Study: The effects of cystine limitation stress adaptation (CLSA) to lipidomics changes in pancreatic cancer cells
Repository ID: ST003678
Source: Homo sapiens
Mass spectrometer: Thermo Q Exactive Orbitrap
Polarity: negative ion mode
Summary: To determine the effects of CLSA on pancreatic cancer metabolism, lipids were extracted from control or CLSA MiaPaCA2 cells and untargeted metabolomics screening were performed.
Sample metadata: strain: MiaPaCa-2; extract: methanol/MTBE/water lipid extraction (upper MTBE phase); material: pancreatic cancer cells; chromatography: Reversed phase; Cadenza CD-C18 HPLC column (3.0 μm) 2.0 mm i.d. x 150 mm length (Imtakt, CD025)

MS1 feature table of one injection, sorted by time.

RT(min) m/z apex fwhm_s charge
22.57 752.3673 1.2e6 13 1
22.57 159.0672 1.1e6 338 -
22.57 752.5658 6.7e5 13 1
22.57 868.6138 6.0e5 17 1
22.62 639.5234 2.8e6 13 1
22.62 1002.7166 2.4e6 13 1
22.62 816.6178 1.9e6 20 1
22.62 804.5969 1.3e6 13 1
22.62 656.5133 6.2e5 13 1
22.68 780.5967 1.8e7 17 1
22.68 816.5807 2.8e6 20 1
22.68 848.5857 1.1e6 13 1
22.73 843.6670 6.9e6 17 1
22.79 784.5917 2.0e6 17 1
22.79 868.6506 8.8e5 13 1
22.85 754.5816 1.3e6 17 1
22.85 790.6020 7.2e5 17 1
22.90 778.5814 2.7e6 17 1
22.90 872.6897 1.3e6 13 1
22.90 806.6129 1.2e6 13 1
22.90 822.6064 1.1e6 13 1
22.90 872.6238 6.7e5 13 -
22.90 886.6215 6.1e5 17 1
22.96 818.6328 8.6e6 20 1
22.96 796.5910 1.3e6 13 1
22.96 844.6481 9.3e5 13 1
23.01 840.6641 2.6e6 13 1
23.07 756.5968 2.3e6 17 1
23.07 758.5758 2.0e6 20 1
23.07 1219.8106 1.4e6 13 1
23.12 792.6178 1.5e7 13 1
23.12 728.5639 8.2e6 20 1
23.12 860.6064 7.7e5 17 1
23.12 817.6491 7.2e5 17 -
23.18 1178.7824 1.2e7 13 1
23.18 664.5912 3.5e6 17 1
23.18 1246.7701 8.5e5 17 1
23.23 690.6087 1.0e7 23 1
23.23 886.6608 1.9e6 17 1
23.23 780.5970 1.6e6 13 1
23.23 707.5988 1.4e6 23 1
23.34 730.5794 1.7e7 20 1
23.34 860.6455 2.0e6 22 1
23.34 702.5487 1.8e6 13 1
23.34 798.5683 1.1e6 17 1
23.45 1016.7317 2.8e7 13 1
23.45 848.6243 1.8e6 13 1
23.45 1084.7201 1.7e6 13 1
23.45 970.7206 7.4e5 13 -
23.59 857.6822 8.2e7 16 1
23.59 638.5758 4.2e6 13 1
23.59 664.5912 2.5e6 13 1
23.59 925.6682 2.5e6 16 1
23.59 1152.7675 1.4e6 16 1
23.59 797.6517 1.1e6 13 1
23.63 798.6073 8.1e6 13 1
23.63 704.5641 3.8e6 13 1
23.72 883.6981 1.1e6 16 1
23.78 822.6068 1.5e6 13 1
23.78 824.6221 1.1e6 22 1
23.78 834.6275 9.5e5 17 1
23.78 782.6126 9.4e5 15 1
23.83 790.4388 2.0e6 17 -
23.89 854.6796 4.4e7 13 1
23.89 990.7169 6.1e6 13 1
23.89 922.6654 3.0e6 13 1
23.89 871.6696 2.1e6 13 1
23.89 710.6350 1.1e6 13 -
23.89 844.6517 6.5e5 13 -
23.94 772.5919 5.1e6 20 1
24.00 831.6644 1.4e7 17 1
24.00 870.6295 2.9e6 13 1
24.00 880.6945 5.9e5 17 1
24.05 678.6089 4.6e6 16 1
24.05 808.6278 1.4e6 13 1
24.05 899.6531 8.7e5 13 1
24.05 695.5989 6.3e5 16 1
24.11 637.5919 7.5e6 13 1
24.11 1263.8352 3.3e6 13 1
24.11 782.6126 9.1e5 13 1
24.11 654.5818 8.4e5 13 1
24.11 922.6988 6.0e5 13 1
24.16 744.5947 8.4e5 20 1
24.21 640.5915 6.1e5 16 1
24.27 828.6619 1.6e7 13 1
24.27 797.3881 5.1e6 13 1
24.27 859.6977 2.9e6 13 1
24.27 854.6797 2.6e6 16 -
24.27 1030.7474 1.8e6 16 1
24.27 896.6490 1.5e6 13 1
24.27 832.6269 6.6e5 13 1
24.32 844.6147 4.0e6 16 1
24.32 641.5391 1.9e6 13 1
24.32 676.6296 1.4e6 13 1
24.32 780.3983 1.1e6 16 -
24.43 871.6981 2.9e6 16 1
24.43 652.5916 1.2e6 16 1
24.43 812.6228 9.8e5 16 1
24.43 1166.7828 6.1e5 16 1
24.43 180.9741 5.8e5 221 -
24.49 896.6824 7.5e5 13 1
24.49 856.6951 6.7e5 13 -
24.49 678.6092 5.7e5 13 1
24.54 834.6433 6.4e5 16 1
24.59 806.6127 7.2e5 13 1
24.65 846.6659 1.2e6 25 1
24.70 868.6957 2.5e6 12 1
24.70 1004.7324 2.2e6 12 1
24.70 784.6282 5.8e5 24 1
24.80 756.5973 9.1e5 21 1
24.85 845.6825 4.6e6 15 1
24.85 914.6929 1.6e6 17 1
24.85 820.6470 1.3e6 17 1
24.85 1206.8130 9.8e5 12 1
24.85 874.6408 8.0e5 12 1
24.94 692.6242 8.4e7 10 1
24.94 709.6142 3.3e6 16 1
24.94 874.7050 1.2e6 10 1
24.94 682.5964 1.0e6 16 -
24.94 646.6119 9.5e5 10 1
24.94 1340.2410 8.1e5 10 1
24.94 792.6774 7.4e5 16 1
24.94 248.9608 6.7e5 64 -
24.99 888.6764 1.3e6 16 1
25.03 758.6127 3.4e6 19 1
25.03 718.6396 2.1e6 16 1
25.03 317.1247 7.7e5 261 -
25.07 1221.8265 1.1e6 11 1
25.07 876.6554 6.1e5 14 -
25.12 842.6799 4.4e6 15 1
25.12 1044.7624 2.5e6 15 1
25.18 1248.7857 8.5e5 17 1
25.23 826.6377 8.4e6 13 1
25.23 1180.7979 8.0e6 17 1
25.29 666.6066 2.2e7 16 1
25.29 885.7128 3.8e6 12 1
25.34 850.6400 2.0e6 16 1
25.34 683.5987 2.0e6 16 1
25.34 734.5956 1.3e6 16 1
25.34 852.6541 1.2e6 12 1
25.34 876.6550 6.8e5 12 1
25.44 1018.7472 2.9e7 12 1
25.44 1086.7355 2.7e6 12 1
25.44 818.4694 1.7e6 12 1
25.44 972.7371 7.5e5 12 1
25.49 882.7103 5.7e6 13 1
25.49 694.6396 2.4e6 13 1
25.55 800.6227 6.7e6 12 1
25.60 859.6977 4.1e7 14 1
25.60 927.6839 2.3e6 14 1
25.60 799.6682 6.9e5 11 -
25.64 817.6552 1.1e7 11 1
25.68 706.6396 5.6e6 11 1
25.73 826.6377 8.0e5 15 -
25.79 856.6951 7.1e7 13 1
25.79 924.6805 3.6e6 13 1
25.79 872.6446 3.1e6 13 1
25.79 825.4187 2.0e6 13 -
25.79 668.6222 1.9e6 13 1
25.79 873.6854 1.1e6 10 -
25.79 810.6857 1.0e6 10 1
25.79 712.6509 6.8e5 10 -
25.79 846.6670 6.1e5 10 1
25.79 900.7122 5.9e5 15 -
25.84 840.6557 1.2e6 9 1
25.84 808.4289 1.2e6 12 1
25.90 669.5700 5.7e6 9 -
25.90 874.6944 1.6e6 22 1
25.90 686.5617 6.8e5 9 -
25.93 680.6244 9.7e6 12 1
25.93 248.9607 8.3e5 41 -
25.99 697.6144 8.2e5 12 -
26.04 678.6451 2.9e6 13 1
26.04 1032.7626 1.2e6 13 1
26.10 814.6373 1.0e6 13 1
26.10 861.7131 6.4e5 13 -
26.16 942.7251 1.7e6 13 1
26.16 848.6816 1.1e6 16 1
26.21 873.7133 1.3e6 13 -
26.21 786.6432 7.1e5 18 1
26.26 720.6550 1.2e7 12 1
26.26 916.7068 2.0e6 18 1
26.26 737.6449 1.2e6 12 -
26.32 870.7105 2.6e6 11 1
26.36 854.6710 4.3e6 12 1
26.49 694.6394 1.1e8 10 1
26.49 711.6293 4.2e6 10 1
26.49 762.6284 3.8e6 10 1
26.49 1046.7775 1.8e6 10 1
26.49 684.6109 1.5e6 12 1
26.49 648.6262 1.2e6 10 1
26.49 794.6925 6.2e5 10 -
26.53 846.5024 8.6e5 9 -
26.57 828.6531 1.5e7 10 1
26.57 896.6418 1.2e6 10 1
26.60 887.7288 1.5e6 12 1
26.72 884.7260 4.1e6 13 1
26.77 696.6555 1.8e6 13 1
26.77 316.9483 5.9e5 21 -
26.88 708.6554 4.1e6 12 1
